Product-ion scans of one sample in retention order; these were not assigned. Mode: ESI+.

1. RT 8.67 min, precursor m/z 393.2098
**Large, > 15 %** 393.2084
**Small, ≤ 15 %** 354.8666,198.0653,391.2192,294.2154,348.3368,296.8318,266.2558

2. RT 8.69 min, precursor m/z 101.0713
**Large, > 15 %** 101.0723,100.1203

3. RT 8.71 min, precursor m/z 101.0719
**Large, > 15 %** 101.0705,101.0977
**Small, ≤ 15 %** 101.1494

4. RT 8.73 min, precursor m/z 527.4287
**Large, > 15 %** 527.4282
**Small, ≤ 15 %** 525.4208,525.2838,89.0627,190.9042,256.8579,524.3976,421.8136,427.4271,338.1750,390.8811,393.1153,482.7658,524.8472,463.3633,481.7659,461.8177,301.8799

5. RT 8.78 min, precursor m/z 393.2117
**Large, > 15 %** 393.2115
**Small, ≤ 15 %** 226.9561,261.1432,372.9821,190.8976,313.2005,325.1499,158.9647,346.9828

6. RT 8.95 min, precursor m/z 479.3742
**Large, > 15 %** 479.3779
**Small, ≤ 15 %** 362.8283,302.8517,444.4207,362.8588,384.7939,344.8087,463.4027,460.7915,477.2945,308.1146,312.1049,240.9109,366.8306

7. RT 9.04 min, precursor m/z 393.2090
**Large, > 15 %** 393.2094,158.9631
**Small, ≤ 15 %** 226.9533,334.1140,391.2389,212.9998

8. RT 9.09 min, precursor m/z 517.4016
**Large, > 15 %** 517.3979,199.1704,515.4231,349.1831,451.3789,514.8182,422.7868,172.1348,350.9947,514.3693,457.3943,243.9334,498.7312,515.3426
**Small, ≤ 15 %** 259.0792

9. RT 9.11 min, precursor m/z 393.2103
**Large, > 15 %** 393.2101
**Small, ≤ 15 %** 200.9207,159.9849,391.2086,176.9767,158.9636,167.0826,325.0213,315.3010,281.0490

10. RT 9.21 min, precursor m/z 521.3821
**Large, > 15 %** 521.3863
**Small, ≤ 15 %** 328.2704,299.1948,151.1067,103.0758,362.8207,354.1428,481.2777,377.2538,272.2947,390.8507,442.7798,355.2843,501.1615,190.9047,341.8853,451.0352,380.1665

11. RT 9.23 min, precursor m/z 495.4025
**Large, > 15 %** 495.4016,301.8832
**Small, ≤ 15 %** 401.8484,492.4325,380.8705,455.3188,226.9577,382.8258,193.0614,290.9944,175.0290,400.8270,447.8038,380.9261,475.4299

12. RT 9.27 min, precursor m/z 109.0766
**Large, > 15 %** 109.0762,108.0817

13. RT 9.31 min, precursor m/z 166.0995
**Large, > 15 %** 166.1003,80.9477,108.0793
**Small, ≤ 15 %** 124.0793,110.0869,121.1038,147.9321,125.0828

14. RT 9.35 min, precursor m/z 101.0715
**Large, > 15 %** 101.0713
**Small, ≤ 15 %** 101.1082,100.0802,100.5972,100.7568

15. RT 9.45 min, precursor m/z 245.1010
**Large, > 15 %** 245.1019,186.1012,176.0663,162.0670,227.1225

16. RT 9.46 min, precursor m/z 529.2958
**Large, > 15 %** 142.9378,511.2771,158.9116,529.2895,527.4109,160.9490,284.1790,144.9438,494.2693,526.2783,512.2850,142.9621,514.2816,527.3310,243.1334,244.1425
**Small, ≤ 15 %** 208.9059,511.5547

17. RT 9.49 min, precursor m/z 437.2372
**Large, > 15 %** 437.2362,252.8798
**Small, ≤ 15 %** 380.2899,407.2265

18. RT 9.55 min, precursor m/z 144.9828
**Large, > 15 %** 121.9669,144.9801,103.9678,123.9633
**Small, ≤ 15 %** 105.9549

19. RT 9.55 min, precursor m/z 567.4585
**Large, > 15 %** 567.4609
**Small, ≤ 15 %** 200.8988,164.9223,142.9356,229.1449,564.3736,528.8911,117.0875,120.9853,299.2966,310.3110,448.9850,311.2262,122.9836,362.8484,309.2716,565.3243,565.4396

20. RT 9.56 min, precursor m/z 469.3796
**Large, > 15 %** 469.3768
**Small, ≤ 15 %** 287.1687,356.8392,131.0694,192.1010,467.3567,340.8383,466.5393,453.4523,467.5275,441.7935

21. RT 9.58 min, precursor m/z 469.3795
**Large, > 15 %** 469.3819,256.8682
**Small, ≤ 15 %** 287.1779,335.1832,101.0562,301.8934,467.5350,420.7976,174.0179,412.1828,344.8246,284.8146,222.9053,358.8523,181.1674

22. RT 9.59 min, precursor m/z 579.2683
**Large, > 15 %** 164.9222,261.1505,111.1164,577.4736,437.9236,518.8063,142.9327,263.8658
**Small, ≤ 15 %** 196.9157,482.4695,461.8083,418.8216,468.8489,202.1151,210.9258,439.3553,576.3415,577.3467

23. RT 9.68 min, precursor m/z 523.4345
**Large, > 15 %** 523.4392
**Small, ≤ 15 %** 278.9865,458.8363,406.8236,520.3429,161.1185,457.2833,80.9482,299.1197,391.8596,178.0653,388.8594,521.3322,455.3307,353.0820,507.4008,520.5456,521.2925

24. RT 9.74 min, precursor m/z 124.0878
**Large, > 15 %** 124.0868
**Small, ≤ 15 %** 84.0776

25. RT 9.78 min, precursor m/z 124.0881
**Large, > 15 %** 124.0878
**Small, ≤ 15 %** 123.0915,123.9665,124.0380

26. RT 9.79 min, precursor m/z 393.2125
**Large, > 15 %** 393.2108
**Small, ≤ 15 %** 158.9638,391.1707,208.9080,90.9775,319.2246,326.9450,326.8769,151.0975,391.2848,226.9473

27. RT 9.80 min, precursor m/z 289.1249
**Large, > 15 %** 289.1226
**Small, ≤ 15 %** 287.1356,218.9183,221.0517

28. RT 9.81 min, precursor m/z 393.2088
**Large, > 15 %** 393.2085
**Small, ≤ 15 %** 226.9564,327.9803,190.9698,190.9034,158.9647,150.0205

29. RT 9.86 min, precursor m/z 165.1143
**Large, > 15 %** 165.1109,125.0848,124.0893

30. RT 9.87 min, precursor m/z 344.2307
**Large, > 15 %** 107.9656,327.2076,342.2673,300.8666,145.8679

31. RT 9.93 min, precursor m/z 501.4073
**Large, > 15 %** 501.4066,226.9506
**Small, ≤ 15 %** 322.8702,436.8654,498.6059,390.8586,300.8813,271.1085,252.8821,499.2798,90.9784,368.8767,499.3166,367.9306,406.8502,324.8603,158.9626,384.8490

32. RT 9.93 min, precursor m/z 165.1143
**Large, > 15 %** 165.1111,148.0868,124.0846,125.0850,149.0851

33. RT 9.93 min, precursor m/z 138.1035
**Large, > 15 %** 138.1034,96.0681

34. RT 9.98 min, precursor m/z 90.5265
**Large, > 15 %** 88.0244,79.0187
**Small, ≤ 15 %** 86.9087

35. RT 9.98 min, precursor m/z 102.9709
**Large, > 15 %** 84.9607,97.0286,88.0234,102.9715,79.0191
**Small, ≤ 15 %** 100.0337,99.0262,98.0273,91.0312,85.9648,79.0574

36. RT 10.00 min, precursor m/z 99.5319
**Large, > 15 %** 88.0235,97.0295,79.0187
**Small, ≤ 15 %** 87.0045,98.0287,91.0282,80.9924,90.9480,96.0045,96.9860,90.0205,97.0068

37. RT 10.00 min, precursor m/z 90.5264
**Large, > 15 %** 88.0239,79.0177
**Small, ≤ 15 %** 80.9774

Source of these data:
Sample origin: Homo sapiens
Acquired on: maXis
Clinical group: healthy
Material: facial skin swab
Extract: ethanol-water 1:1
Method: C18 reverse phase, ESI positive, maXis
Project: Shiseido skin samples
Tags: skin, beauty products
